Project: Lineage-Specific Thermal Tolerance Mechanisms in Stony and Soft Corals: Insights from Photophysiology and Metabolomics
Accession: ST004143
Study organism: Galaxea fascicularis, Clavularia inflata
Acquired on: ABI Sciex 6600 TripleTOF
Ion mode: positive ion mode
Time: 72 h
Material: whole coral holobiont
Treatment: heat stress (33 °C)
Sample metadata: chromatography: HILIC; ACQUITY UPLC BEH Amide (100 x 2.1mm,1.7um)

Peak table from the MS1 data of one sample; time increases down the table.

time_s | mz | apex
293 | 283.114 | 7.1e6
293 | 497.249 | 5.4e6
293 | 299.091 | 4.5e6
293 | 576.794 | 4.2e6
293 | 560.266 | 3.8e6
293 | 489.260 | 3.6e6
293 | 656.338 | 2.5e6
294 | 333.202 | 1.0e7
294 | 102.055 | 9.2e6
294 | 568.805 | 3.6e6
294 | 659.344 | 3.1e6
294 | 276.075 | 2.7e6
294 | 79.797 | 2.0e6
295 | 417.705 | 4.7e6
295 | 264.200 | 3.6e6
295 | 648.851 | 2.0e6
295 | 82.065 | 1.9e6
296 | 343.174 | 5.4e6
296 | 355.184 | 3.3e6
297 | 303.191 | 2.8e6
297 | 98.975 | 5.3e6
297 | 162.104 | 4.4e6
297 | 132.102 | 1.7e6
298 | 121.068 | 8.8e5
299 | 174.136 | 2.4e6
299 | 196.133 | 1.7e6
299 | 138.103 | 1.2e6
299 | 86.096 | 9.7e5
299 | 129.066 | 9.3e5
299 | 107.053 | 8.8e5
299 | 156.113 | 6.0e6
299 | 112.076 | 2.5e6
299 | 111.092 | 1.9e6
299 | 84.081 | 1.2e6
300 | 290.219 | 4.9e6
300 | 200.051 | 2.2e6
300 | 325.173 | 1.7e6
300 | 218.150 | 1.6e6
300 | 324.239 | 1.4e6
300 | 160.046 | 1.4e6
301 | 183.082 | 8.3e6
301 | 228.072 | 4.8e6
301 | 244.049 | 3.3e6
301 | 113.107 | 2.2e6
301 | 182.075 | 1.7e6
301 | 136.062 | 8.7e5
301 | 115.087 | 1.2e7
301 | 172.097 | 5.7e6
301 | 168.063 | 2.0e6
301 | 306.166 | 1.9e6
301 | 279.218 | 1.5e6
301 | 127.087 | 1.1e6
302 | 128.071 | 7.7e6
302 | 147.078 | 3.5e6
302 | 250.054 | 1.3e6
302 | 123.092 | 1.3e6
302 | 242.069 | 1.2e6
302 | 263.061 | 9.5e5
302 | 75.055 | 8.5e5
302 | 230.140 | 8.2e5
303 | 277.089 | 1.2e7
303 | 318.116 | 1.1e7
303 | 85.029 | 8.6e6
303 | 160.078 | 2.2e6
303 | 205.121 | 1.4e6
303 | 159.124 | 1.2e6
303 | 140.005 | 8.8e5
303 | 97.076 | 4.7e6
303 | 145.050 | 1.8e6
303 | 472.254 | 1.7e6
303 | 285.144 | 1.6e6
303 | 299.201 | 1.4e6
303 | 212.128 | 9.8e5
304 | 197.165 | 1.2e7
304 | 325.131 | 4.9e6
304 | 244.167 | 4.4e6
304 | 192.079 | 2.6e6
304 | 361.161 | 2.1e6
304 | 190.108 | 2.0e6
304 | 273.145 | 1.1e6
304 | 110.060 | 1.1e6
304 | 282.014 | 9.4e5
305 | 118.086 | 7.0e6
305 | 437.159 | 2.1e6
305 | 109.076 | 1.8e6
305 | 165.089 | 9.2e5
305 | 199.098 | 9.1e5
305 | 183.000 | 8.7e5
305 | 130.086 | 7.6e6
305 | 126.077 | 6.0e6
305 | 274.103 | 4.5e6
305 | 101.071 | 4.4e6
305 | 124.087 | 3.6e6
305 | 188.128 | 1.1e6
305 | 120.102 | 9.3e5
305 | 140.082 | 8.9e5
306 | 180.077 | 7.2e6
306 | 297.185 | 2.8e6
306 | 244.129 | 1.5e6
306 | 214.144 | 1.4e6
